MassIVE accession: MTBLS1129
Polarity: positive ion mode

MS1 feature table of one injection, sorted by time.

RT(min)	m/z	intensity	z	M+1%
4.16	645.076	4.7e3	-	-
4.16	645.734	4.6e3	3	67
4.16	988.999	3.4e3	-	-
4.16	936.333	3.2e3	-	-
4.16	947.588	2.8e3	-	-
4.16	645.568	2.7e3	3	155
4.16	639.221	2.6e3	-	-
4.16	992.348	2.6e3	-	-
4.16	770.478	2.5e3	-	-
4.17	558.366	5.3e3	1	39
4.17	652.245	4.2e3	3	68
4.17	653.073	3.4e3	3	72
4.17	375.235	3.0e3	-	-
4.17	646.731	2.8e3	-	-
4.17	958.598	2.6e3	-	-
4.17	562.497	2.5e3	-	-
4.17	779.300	2.3e3	-	-
4.17	771.472	2.3e3	-	-
4.17	738.438	5.9e3	1	45
4.17	992.104	3.1e3	-	-
4.17	644.905	2.9e3	-	-
4.17	659.586	2.9e3	3	82
4.17	660.411	2.8e3	3	69
4.17	568.786	2.8e3	-	-
4.17	779.089	2.5e3	-	-
4.18	857.228	3.1e3	-	-
4.18	660.574	2.7e3	-	-
4.18	659.746	2.7e3	-	-
4.18	393.220	3.2e3	-	-
4.18	787.888	2.5e3	-	-
4.19	213.146	3.6e3	-	-
4.21	471.183	1.6e4	1	21
4.21	761.592	2.4e3	-	-
4.21	487.149	2.4e3	-	-
4.22	266.174	4.4e3	-	-
4.22	226.182	4.1e3	-	-
4.22	357.137	3.7e3	-	-
4.23	261.110	7.6e3	-	-
4.23	282.907	3.7e3	-	-
4.24	257.979	5.3e3	-	-
4.24	759.231	2.3e3	-	-
4.25	247.894	2.4e3	-	-
4.25	307.181	8.0e3	1	19
4.26	147.040	2.8e3	-	-
4.26	239.969	9.3e3	-	-
4.26	314.136	6.2e3	-	-
4.27	929.223	5.9e3	-	-
4.27	292.073	4.8e3	-	-
4.27	282.903	3.6e3	-	-
4.27	929.038	8.6e3	-	-
4.27	851.955	4.3e3	-	-
4.27	356.077	3.1e3	-	-
4.27	470.136	2.5e3	-	-
4.28	479.141	1.7e4	1	19
4.28	929.309	7.0e3	-	-
4.28	439.162	5.2e3	-	-
4.28	290.074	1.0e4	1	14
4.29	851.789	5.6e3	-	-
4.29	929.488	2.4e3	-	-
4.29	758.574	2.5e3	-	-
4.30	202.217	6.9e3	-	-
4.30	245.917	2.3e3	-	-
4.32	236.999	3.5e3	-	-
4.32	215.924	2.6e3	-	-
4.32	274.965	2.5e3	-	-
4.34	852.035	2.6e3	-	-
4.34	274.968	2.4e3	-	-
4.35	199.185	7.8e3	-	-
4.35	257.979	5.5e3	-	-
4.35	262.236	7.5e3	-	-
4.36	239.966	1.0e4	-	-
4.36	272.936	8.7e3	-	-
4.37	412.285	1.5e4	1	25
4.37	430.294	1.2e4	1	23
4.37	504.262	5.4e3	-	-
4.37	252.636	5.1e3	-	-
4.37	488.294	4.0e3	-	-
4.38	760.579	4.5e3	-	-
4.39	830.287	2.4e3	-	-
4.39	257.975	5.2e3	-	-
4.39	163.075	4.7e3	-	-
4.39	323.081	3.6e3	-	-
4.40	246.151	7.7e3	-	-
4.40	244.229	3.5e3	-	-
4.40	226.218	3.3e3	-	-
4.41	216.101	3.3e3	-	-
4.42	282.907	3.8e3	-	-
4.42	929.127	2.9e3	-	-
4.43	210.186	4.1e3	-	-
4.44	239.966	1.0e4	1	18
4.45	272.933	9.1e3	-	-
4.45	330.197	2.5e3	-	-
4.46	187.055	2.5e3	-	-
4.46	272.936	8.7e3	-	-
4.50	657.236	2.4e3	-	-
4.51	192.137	3.1e3	-	-
4.51	198.940	1.3e4	-	-
4.51	318.877	1.0e4	-	-
4.51	100.112	4.6e3	-	-
4.52	274.968	2.4e3	-	-
4.54	181.123	3.4e3	-	-
4.54	353.142	3.0e3	-	-
4.55	272.933	9.0e3	-	-
4.56	557.223	4.0e3	1	32
4.56	282.903	4.0e3	-	-
4.57	231.907	6.0e3	-	-
4.57	274.965	2.3e3	-	-
4.57	239.966	1.1e4	-	-
4.57	272.936	8.9e3	-	-
4.57	257.975	5.0e3	-	-
4.59	259.094	2.8e3	-	-
4.59	245.917	2.4e3	-	-
4.59	265.193	4.3e3	-	-
4.60	287.173	1.2e4	1	14
4.61	282.903	4.0e3	-	-
4.62	247.891	2.5e3	-	-
4.62	367.135	9.4e3	1	15
4.64	250.177	1.5e4	1	15
4.66	301.076	4.2e3	-	-
4.67	279.092	1.0e4	1	18
4.68	112.978	1.2e4	-	-
4.69	231.907	5.9e3	-	-
4.69	271.188	9.8e3	-	-
4.69	272.936	9.3e3	-	-
4.72	344.212	4.8e3	-	-
4.73	308.125	5.5e3	-	-
4.75	270.168	2.6e3	-	-
4.75	282.903	4.1e3	-	-
4.75	169.976	3.0e3	-	-
4.76	247.891	2.5e3	-	-
4.76	171.992	4.4e3	-	-
4.76	237.002	3.3e3	-	-
4.76	761.585	2.4e3	-	-
4.76	243.101	2.3e3	-	-
4.77	165.046	4.2e3	-	-
4.78	260.169	3.2e3	-	-
4.79	359.289	8.6e3	1	20
4.79	185.115	3.8e3	-	-
4.79	247.894	2.5e3	-	-
4.80	272.936	9.3e3	-	-
4.81	236.999	3.3e3	-	-
4.82	239.966	1.1e4	-	-
4.83	272.933	9.2e3	-	-
4.83	353.156	6.2e3	-	-
4.84	229.139	2.3e3	-	-
4.86	309.132	1.2e4	-	-
4.86	272.936	9.2e3	-	-
4.86	475.244	3.9e3	1	27
4.86	297.875	2.4e3	-	-
4.87	365.274	3.5e3	-	-
4.88	279.092	7.4e3	-	-
4.88	231.907	5.5e3	-	-
4.89	219.898	4.8e3	-	-
4.89	285.290	3.0e3	-	-
4.90	171.140	3.6e3	-	-
4.90	350.140	3.6e3	-	-
4.90	353.081	3.3e3	-	-
4.90	331.098	2.4e3	-	-
4.90	488.269	3.5e3	-	-
4.90	472.303	2.6e3	-	-
4.91	256.263	3.4e3	-	-
4.93	231.910	5.8e3	-	-
4.93	282.907	4.0e3	-	-
4.93	301.284	2.7e3	-	-
4.94	128.951	1.6e4	-	-
4.94	239.969	1.1e4	-	-
4.94	318.298	4.8e3	1	22
4.95	247.891	2.6e3	-	-
4.98	245.080	5.9e3	-	-
4.98	231.907	5.5e3	-	-
4.98	249.918	2.6e3	-	-
4.99	149.023	3.3e3	-	-
4.99	385.307	9.0e3	1	22
5.00	288.291	1.0e4	1	18
5.00	90.507	4.5e3	-	-
5.00	358.227	3.9e3	-	-
5.00	605.551	3.2e3	-	-
5.00	247.894	2.7e3	-	-
5.01	151.036	5.8e3	-	-
5.01	229.143	3.6e3	-	-
5.01	361.868	2.3e3	-	-
5.02	414.299	1.0e4	1	28
5.02	126.989	4.5e3	-	-
5.05	254.246	7.2e3	-	-
5.05	790.554	2.7e3	-	-
5.05	237.002	2.6e3	-	-
5.05	239.966	1.1e4	-	-
5.05	272.257	9.9e3	1	18
5.06	260.238	3.5e3	-	-
5.08	282.903	4.4e3	-	-
5.08	256.954	3.8e3	-	-
5.08	229.139	2.4e3	-	-
5.09	165.046	3.6e3	-	-
5.09	247.894	2.7e3	-	-
5.10	147.035	2.6e3	-	-
5.10	216.953	2.5e3	-	-
5.10	282.907	4.3e3	-	-
5.10	217.104	2.6e3	-	-
5.11	443.232	7.7e3	-	-
5.11	318.107	8.3e3	1	15
